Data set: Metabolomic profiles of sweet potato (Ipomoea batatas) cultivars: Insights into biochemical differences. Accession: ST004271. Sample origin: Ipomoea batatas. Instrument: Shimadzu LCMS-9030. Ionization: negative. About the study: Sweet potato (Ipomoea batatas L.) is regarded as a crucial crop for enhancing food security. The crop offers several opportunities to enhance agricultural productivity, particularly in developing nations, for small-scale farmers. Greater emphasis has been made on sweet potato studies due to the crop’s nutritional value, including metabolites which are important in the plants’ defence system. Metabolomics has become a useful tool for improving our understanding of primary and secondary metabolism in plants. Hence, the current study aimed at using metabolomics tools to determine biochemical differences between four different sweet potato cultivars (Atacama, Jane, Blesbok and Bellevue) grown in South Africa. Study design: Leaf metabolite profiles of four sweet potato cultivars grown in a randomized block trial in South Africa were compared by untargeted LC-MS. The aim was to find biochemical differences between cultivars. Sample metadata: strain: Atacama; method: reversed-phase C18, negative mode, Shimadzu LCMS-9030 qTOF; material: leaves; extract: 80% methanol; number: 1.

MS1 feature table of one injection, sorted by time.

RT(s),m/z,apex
526,998.374,1.2e3
527,686.478,2.5e3
527,447.560,2.9e3
527,280.166,3.8e3
527,960.400,1.8e3
528,447.893,2.5e3
528,447.760,1.6e3
528,448.088,2.0e3
528,407.188,1.2e3
528,447.824,2.7e3
528,280.173,2.7e3
528,515.354,1.5e3
529,507.210,1.6e3
529,421.811,1.2e3
529,550.180,1.1e3
530,309.280,1.4e3
530,584.231,1.5e3
531,447.851,2.6e3
531,280.171,2.6e3
531,505.211,3.9e3
531,447.620,1.7e3
531,447.163,2.2e3
531,447.840,1.2e3
532,447.527,2.4e3
532,447.129,1.8e3
532,651.215,1.7e3
532,449.661,1.2e3
532,421.669,1.2e3
532,449.598,1.4e3
532,462.272,1.9e3
532,447.567,1.4e3
533,617.165,1.1e3
533,605.407,1.6e3
533,583.227,4.3e3
533,506.214,1.7e3
535,447.128,1.7e3
535,447.591,1.1e3
536,447.199,1.9e3
536,591.451,1.8e3
536,575.171,1.5e3
536,447.887,1.3e3
536,865.464,2.1e3
537,447.869,1.2e3
537,479.196,1.7e3
537,590.447,4.1e3
537,447.175,1.2e3
537,389.270,1.3e3
538,447.824,1.9e3
539,625.199,1.3e3
539,447.715,1.4e3
539,447.748,1.5e3
539,447.607,1.4e3
540,557.212,2.4e3
540,447.763,1.5e3
540,448.642,1.2e3
541,447.790,1.2e3
541,606.282,3.0e3
541,447.727,1.4e3
543,279.164,3.5e3
543,421.384,1.4e3
543,279.168,3.4e3
544,369.302,2.0e3
545,433.324,1.5e3
545,447.744,1.1e3
547,447.404,1.4e3
550,469.286,2.3e3
553,593.407,1.3e3
554,426.260,1.7e3
554,525.179,1.2e3
555,869.495,2.1e3
555,627.215,1.5e3
555,523.177,3.2e3
555,559.228,2.9e3
555,255.233,2.9e3
555,423.894,1.1e3
556,492.243,3.9e3
556,457.332,1.4e3
556,423.605,1.1e3
556,481.211,2.4e3
556,508.229,1.2e3
556,577.186,1.7e3
557,474.271,1.3e3
557,423.690,1.1e3
558,473.268,3.6e3
559,509.290,1.5e3
560,583.317,2.8e3
561,423.406,1.2e3
561,321.211,1.9e3
562,609.394,5.0e3
562,611.393,2.0e3
563,610.398,1.8e3
563,485.283,1.2e3
564,461.268,2.1e3
565,388.294,4.6e3
569,537.388,2.9e3
569,255.169,1.3e3
570,417.341,1.4e3
571,255.177,1.3e3
573,710.523,1.9e3
573,756.528,3.0e3
